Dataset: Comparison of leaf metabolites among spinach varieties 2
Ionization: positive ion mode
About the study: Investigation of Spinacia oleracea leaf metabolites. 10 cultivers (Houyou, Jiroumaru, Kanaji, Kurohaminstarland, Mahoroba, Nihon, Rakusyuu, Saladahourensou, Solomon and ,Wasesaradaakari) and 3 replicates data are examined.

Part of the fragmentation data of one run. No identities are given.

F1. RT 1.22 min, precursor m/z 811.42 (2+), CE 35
<737.10, 1000> <680.15, 561> <736.28, 450> <788.19, 177> <680.99, 159> <722.81, 154> <1164.57, 150> <666.16, 146> <1165.57, 143> <801.90, 100> <788.96, 65> <1065.53, 59> <727.92, 58> <1066.55, 57> <1221.64, 57> <1222.63, 56> <793.27, 55> <793.88, 49> <1166.57, 48> <723.66, 43> <994.52, 40> <728.66, 37>

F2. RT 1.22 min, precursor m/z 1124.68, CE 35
<1066.61, 1000> <1065.61, 738> <1106.66, 257> <1105.65, 161> <995.59, 72> <994.62, 62> <1096.76, 41> <1038.59, 39>

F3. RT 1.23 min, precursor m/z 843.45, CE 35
<826.16, 1000> <711.96, 931> <673.16, 505> <650.31, 444>

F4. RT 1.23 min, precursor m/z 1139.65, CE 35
<1081.60, 1000> <1121.61, 380> <1010.65, 43>

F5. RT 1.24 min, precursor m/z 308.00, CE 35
<280.04, 1000> <244.06, 872> <265.94, 535> <202.00, 297> <245.05, 135> <209.08, 101> <175.00, 98> <208.02, 72> <237.99, 38> <180.10, 37>

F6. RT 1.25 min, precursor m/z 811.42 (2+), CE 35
<736.69, 1000> <680.53, 318> <679.83, 204> <788.13, 181> <737.51, 154> <1164.68, 136> <723.12, 102> <1165.57, 99> <666.57, 77> <1065.51, 72> <801.77, 66> <793.31, 61> <1221.61, 55> <1222.63, 53> <722.42, 53> <788.98, 52> <1066.51, 49> <794.07, 48> <665.85, 48> <727.95, 47> <1166.53, 38> <994.40, 37>

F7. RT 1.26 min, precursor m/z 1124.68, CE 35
<1065.68, 1000> <1066.64, 968> <1106.68, 253> <1105.70, 224> <995.62, 80> <994.59, 72> <1096.69, 38> <1038.65, 36> <1095.59, 34> <1037.71, 34>

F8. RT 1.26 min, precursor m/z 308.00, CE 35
<280.03, 1000> <244.07, 869> <265.93, 477> <202.10, 290> <245.08, 123> <174.92, 95> <209.13, 84> <208.12, 63> <180.11, 34> <237.97, 33>

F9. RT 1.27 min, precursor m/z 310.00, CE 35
<282.04, 1000> <246.02, 547> <267.94, 542> <244.05, 283> <204.01, 189> <245.23, 110> <202.07, 105> <247.16, 85> <281.24, 67> <209.07, 67> <208.11, 58> <177.08, 48> <175.06, 34>

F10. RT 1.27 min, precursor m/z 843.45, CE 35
<713.23, 1000> <579.58, 770> <453.51, 654> <753.37, 448> <471.21, 363> <413.54, 354> <486.27, 223> <707.65, 167> <768.74, 159> <744.48, 102>

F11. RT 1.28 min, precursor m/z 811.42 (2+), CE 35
<736.98, 1000> <680.25, 357> <788.56, 171> <1165.60, 136> <680.98, 131> <666.33, 81> <722.92, 78> <738.03, 63> <789.54, 59> <794.06, 57> <728.06, 47> <793.42, 47> <1222.57, 45> <1164.34, 36> <1166.60, 36> <801.80, 31>

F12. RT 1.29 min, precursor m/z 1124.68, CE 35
<1066.62, 1000> <1065.63, 644> <1106.64, 264> <1105.67, 158> <995.63, 73> <994.58, 50> <1096.74, 38> <1038.72, 37>

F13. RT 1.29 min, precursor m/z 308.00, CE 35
<280.03, 1000> <244.05, 842> <265.94, 460> <201.99, 273> <245.08, 123> <174.98, 85> <209.06, 81> <208.01, 74> <179.99, 36> <238.03, 33>

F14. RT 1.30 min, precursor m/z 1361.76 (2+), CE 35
<492.89, 1000>

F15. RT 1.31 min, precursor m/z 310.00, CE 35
<282.05, 1000> <267.97, 579> <246.06, 530> <244.10, 291> <204.08, 186> <245.35, 89> <202.01, 88> <247.13, 82> <176.98, 50> <208.08, 49> <209.04, 45> <175.09, 31>

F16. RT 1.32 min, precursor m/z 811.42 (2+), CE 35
<737.11, 1000> <680.28, 469> <736.49, 379> <723.02, 186> <1165.55, 186> <681.05, 150> <788.31, 141> <789.12, 88> <666.25, 85> <793.65, 81> <1164.55, 80> <1066.47, 75> <1222.59, 62> <737.98, 61> <802.09, 55> <1065.56, 47> <666.94, 46> <794.54, 43> <1166.59, 42> <1223.62, 34> <995.55, 33> <1221.63, 31>

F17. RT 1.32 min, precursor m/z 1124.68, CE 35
<1066.63, 1000> <1065.65, 651> <1106.69, 265> <1105.68, 132> <995.60, 71> <1096.74, 44> <1038.69, 39> <994.59, 38>

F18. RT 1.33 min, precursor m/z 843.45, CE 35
<768.59, 1000> <471.46, 673> <754.08, 617> <509.67, 327> <826.06, 297> <334.90, 217> <825.34, 128> <589.19, 94>

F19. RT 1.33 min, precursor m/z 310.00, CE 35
<281.95, 1000> <246.03, 603> <267.95, 562> <244.05, 290> <203.94, 197> <202.06, 95> <245.01, 83> <209.12, 78> <247.16, 67> <177.03, 63> <208.10, 54> <174.88, 34> <180.12, 31>

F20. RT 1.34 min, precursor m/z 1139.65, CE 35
<1081.61, 1000> <1121.59, 370> <1010.60, 51> <1082.52, 34> <1053.56, 31>

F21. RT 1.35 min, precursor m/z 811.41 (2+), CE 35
<736.64, 1000> <680.55, 264> <679.89, 251> <737.63, 165> <1164.55, 160> <788.55, 149> <1165.55, 116> <666.15, 112> <722.70, 104> <787.88, 69> <1065.53, 68> <801.74, 66> <1221.68, 58> <1222.60, 55> <793.91, 55> <793.20, 46> <1066.51, 43> <727.84, 38> <1166.64, 36> <994.51, 35> <667.09, 32>

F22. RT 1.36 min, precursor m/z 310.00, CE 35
<282.02, 1000> <246.05, 629> <268.02, 614> <244.17, 325> <204.07, 243> <201.98, 146> <247.14, 87> <177.14, 76> <245.22, 73> <208.10, 61> <209.17, 47> <240.06, 37> <210.12, 34>

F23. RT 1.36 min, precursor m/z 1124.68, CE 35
<1066.65, 1000> <1065.65, 1000> <1106.63, 261> <1105.64, 221> <995.69, 74> <994.55, 70> <1096.71, 48> <1095.57, 40> <1038.70, 39>

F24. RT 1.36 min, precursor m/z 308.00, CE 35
<280.00, 1000> <244.09, 826> <265.94, 548> <202.02, 304> <245.16, 123> <209.09, 103> <175.13, 90> <208.01, 60> <238.01, 39> <180.04, 31>

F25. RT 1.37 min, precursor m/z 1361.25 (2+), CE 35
<1316.41, 1000>

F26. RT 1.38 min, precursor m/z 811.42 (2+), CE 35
<737.04, 1000> <680.20, 701> <736.32, 588> <1164.56, 236> <666.19, 187> <788.56, 178> <722.80, 162> <1165.54, 154> <681.08, 126> <787.94, 123> <793.57, 111> <801.88, 99> <1221.60, 88> <1065.42, 84> <727.72, 76> <1222.63, 74> <994.64, 64> <1066.57, 62> <1166.60, 48> <308.26, 44> <723.69, 38> <667.03, 37>

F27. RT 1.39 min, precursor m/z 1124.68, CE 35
<1066.70, 1000> <1065.86, 436> <1106.72, 267> <995.71, 73> <1105.67, 73> <1096.79, 42> <1038.72, 40> <994.56, 32>

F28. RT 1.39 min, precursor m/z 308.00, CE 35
<279.98, 1000> <244.07, 840> <265.93, 499> <202.06, 294> <245.17, 117> <209.10, 113> <175.03, 76> <208.12, 67> <238.07, 39>

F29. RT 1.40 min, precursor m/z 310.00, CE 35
<281.99, 1000> <246.06, 572> <267.96, 560> <244.09, 282> <204.01, 219> <201.95, 90> <247.13, 70> <245.10, 59> <177.00, 59> <209.07, 58> <208.04, 40> <211.15, 39> <174.99, 37>

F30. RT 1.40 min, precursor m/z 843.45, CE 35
<824.86, 1000> <696.93, 649> <820.59, 643> <826.01, 509>

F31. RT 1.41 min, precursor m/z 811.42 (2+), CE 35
<736.66, 1000> <680.56, 275> <679.93, 240> <788.13, 176> <737.50, 154> <1164.54, 149> <722.71, 129> <1165.52, 103> <665.88, 67> <793.68, 66> <666.58, 66> <801.73, 65> <1065.48, 58> <1221.54, 56> <1222.63, 47> <789.10, 41> <793.00, 38> <728.16, 37> <994.45, 34> <1066.52, 33> <1166.50, 31>

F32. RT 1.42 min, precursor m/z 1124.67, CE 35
<1066.62, 1000> <1065.65, 800> <1106.62, 253> <1105.65, 176> <995.72, 74> <994.55, 64> <1038.63, 39> <1095.66, 34> <1037.61, 33> <1096.70, 31>

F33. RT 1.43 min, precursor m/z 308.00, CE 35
<280.10, 1000> <244.01, 881> <265.94, 533> <201.97, 290> <245.14, 138> <209.20, 92> <174.92, 71> <208.04, 61> <180.02, 38>

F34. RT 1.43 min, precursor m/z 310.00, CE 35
<282.04, 1000> <268.01, 514> <246.05, 501> <244.11, 282> <203.99, 187> <202.02, 107> <247.11, 83> <207.98, 63> <209.03, 63> <245.18, 59> <177.07, 54>

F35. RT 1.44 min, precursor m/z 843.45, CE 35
<820.66, 1000> <826.41, 438> <571.46, 277> <328.35, 172>

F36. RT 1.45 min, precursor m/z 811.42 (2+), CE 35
<737.05, 1000> <736.28, 662> <680.49, 569> <679.82, 278> <788.12, 229> <1164.57, 221> <1165.59, 176> <666.11, 163> <793.73, 149> <723.25, 141> <801.79, 129> <788.90, 108> <1221.54, 101> <728.04, 96> <722.51, 90> <1065.54, 78> <1222.61, 71> <1066.51, 61> <1166.61, 61> <994.42, 48> <666.97, 46> <995.44, 35>

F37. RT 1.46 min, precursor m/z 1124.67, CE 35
<1066.61, 1000> <1065.61, 619> <1106.65, 278> <1105.63, 125> <995.60, 80> <994.51, 43> <1096.65, 42> <1038.63, 38>

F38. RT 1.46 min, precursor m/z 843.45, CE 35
<825.38, 1000> <456.25, 695>

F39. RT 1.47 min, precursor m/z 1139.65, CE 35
<1081.59, 1000> <1121.62, 358> <1082.64, 38>

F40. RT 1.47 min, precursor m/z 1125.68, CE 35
<1067.67, 1000> <1066.66, 996> <1107.75, 255> <1106.68, 232> <996.69, 57> <995.63, 52> <1039.67, 46> <1097.75, 37> <1038.82, 35>

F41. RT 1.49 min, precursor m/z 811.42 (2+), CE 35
<737.02, 1000> <736.35, 768> <680.14, 691> <788.20, 266> <1164.57, 230> <722.67, 195> <666.12, 188> <1165.53, 146> <681.02, 113> <1065.45, 100> <801.77, 94> <1222.57, 81> <1221.59, 80> <793.68, 77> <1066.50, 67> <727.73, 61> <789.00, 50> <994.40, 50> <1166.57, 44> <995.57, 40> <792.95, 39> <308.19, 38>

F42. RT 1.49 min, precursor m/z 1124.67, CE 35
<1066.62, 1000> <1065.64, 505> <1106.72, 257> <1105.71, 105> <995.63, 66> <994.73, 44> <1038.69, 39> <1096.69, 34>

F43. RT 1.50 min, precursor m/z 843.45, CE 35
<415.39, 1000> <820.67, 912> <825.11, 757> <831.56, 708> <837.55, 355> <689.42, 311>

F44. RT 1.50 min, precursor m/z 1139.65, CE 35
<1081.62, 1000> <1121.60, 396> <1010.61, 43> <1053.56, 39> <1111.68, 39> <1082.64, 34>

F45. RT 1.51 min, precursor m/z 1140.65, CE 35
<1082.63, 1000> <1081.64, 420> <1122.67, 359> <1121.73, 166> <1011.64, 41>

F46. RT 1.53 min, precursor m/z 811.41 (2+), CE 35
<736.69, 1000> <680.23, 543> <737.46, 275> <788.30, 219> <1164.63, 151> <1165.62, 143> <666.24, 124> <723.12, 90> <681.04, 86> <793.29, 68> <1222.60, 65> <802.03, 65> <1066.49, 62> <789.06, 61> <1221.52, 49> <1166.59, 48> <794.68, 44> <727.79, 44> <1065.45, 43> <722.42, 39> <793.92, 34>

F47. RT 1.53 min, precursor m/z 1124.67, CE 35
<1065.67, 1000> <1066.65, 925> <1106.65, 231> <1105.65, 228> <994.60, 78> <995.62, 59> <1095.64, 39> <1096.62, 36> <1038.70, 35>

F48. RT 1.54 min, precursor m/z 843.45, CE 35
<794.73, 1000> <545.38, 870> <456.13, 147>

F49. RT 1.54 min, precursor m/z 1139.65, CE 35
<1081.58, 1000> <1121.57, 388> <1010.57, 34> <1082.55, 34> <1053.55, 31>

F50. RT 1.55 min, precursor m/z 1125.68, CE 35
<1067.66, 1000> <1066.72, 590> <1107.64, 281> <1106.64, 169> <1066.04, 134> <996.65, 75> <995.67, 51> <1097.67, 39> <1039.70, 37>

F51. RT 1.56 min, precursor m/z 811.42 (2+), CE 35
<736.64, 1000> <680.61, 300> <679.85, 254> <788.18, 207> <737.51, 147> <1164.55, 147> <722.72, 127> <666.16, 117> <1165.60, 111> <793.25, 69> <1065.45, 67> <1221.56, 63> <801.80, 51> <1066.52, 48> <1222.62, 44> <794.17, 40> <789.03, 40> <994.42, 38> <727.78, 32>

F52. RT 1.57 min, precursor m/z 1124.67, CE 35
<1066.64, 1000> <1065.62, 669> <1106.69, 257> <1105.68, 139> <995.57, 71> <994.59, 54> <1038.70, 45> <1096.75, 40>

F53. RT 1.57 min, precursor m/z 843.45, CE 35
<753.52, 1000> <696.52, 885> <802.12, 554> <811.07, 291> <707.22, 174>

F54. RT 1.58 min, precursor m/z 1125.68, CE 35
<1066.57, 1000> <1067.63, 994> <1107.67, 266> <1106.68, 230> <995.82, 64> <996.71, 51> <1097.84, 41> <1038.57, 36> <1039.62, 34> <1096.63, 33>

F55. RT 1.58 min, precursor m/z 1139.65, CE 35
<1081.59, 1000> <1121.62, 351> <1010.45, 37> <1111.53, 32>

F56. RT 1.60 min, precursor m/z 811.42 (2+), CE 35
<736.64, 1000> <680.13, 447> <737.47, 255> <788.15, 172> <722.73, 142> <1165.51, 131> <681.01, 125> <1164.54, 124> <666.57, 92> <793.58, 77> <1065.44, 69> <1222.55, 66> <665.95, 65> <1066.50, 57> <789.02, 56> <728.12, 54> <1221.57, 49> <801.68, 47> <802.50, 42> <1166.58, 39> <994.51, 35> <723.62, 31>

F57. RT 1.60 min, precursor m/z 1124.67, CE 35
<1066.65, 1000> <1065.67, 926> <1106.69, 241> <1105.69, 218> <994.68, 70> <995.63, 65> <1038.72, 38> <1096.72, 36> <1095.60, 30>

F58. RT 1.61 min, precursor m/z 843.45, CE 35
<768.82, 1000> <811.06, 658>

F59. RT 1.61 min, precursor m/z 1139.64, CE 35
<1081.58, 1000> <1121.58, 376> <1010.60, 41> <1082.48, 36> <1053.55, 34>

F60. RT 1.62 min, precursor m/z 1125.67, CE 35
<1067.70, 1000> <1066.84, 389> <1107.78, 283> <1106.79, 83> <1066.00, 69> <996.73, 64> <1097.67, 35> <1039.72, 34> <995.71, 33>

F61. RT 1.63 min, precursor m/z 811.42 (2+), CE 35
<737.05, 1000> <736.32, 796> <679.91, 425> <680.57, 412> <788.15, 266> <1164.57, 252> <722.71, 200> <1165.58, 169> <793.63, 125> <1065.53, 105> <1221.59, 102> <665.96, 99> <801.77, 92> <666.59, 92> <1222.64, 76> <727.84, 63> <1066.54, 61> <994.47, 55> <788.98, 54> <308.24, 40> <1166.58, 38> <723.48, 35>

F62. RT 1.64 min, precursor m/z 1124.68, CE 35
<1066.63, 1000> <1065.64, 379> <1106.71, 254> <1105.84, 101> <995.63, 65> <1096.71, 42> <1038.68, 39> <994.63, 34>

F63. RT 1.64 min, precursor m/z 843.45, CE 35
<824.90, 1000> <629.43, 785> <820.57, 662> <605.60, 489> <655.75, 483> <639.07, 480> <697.06, 462>
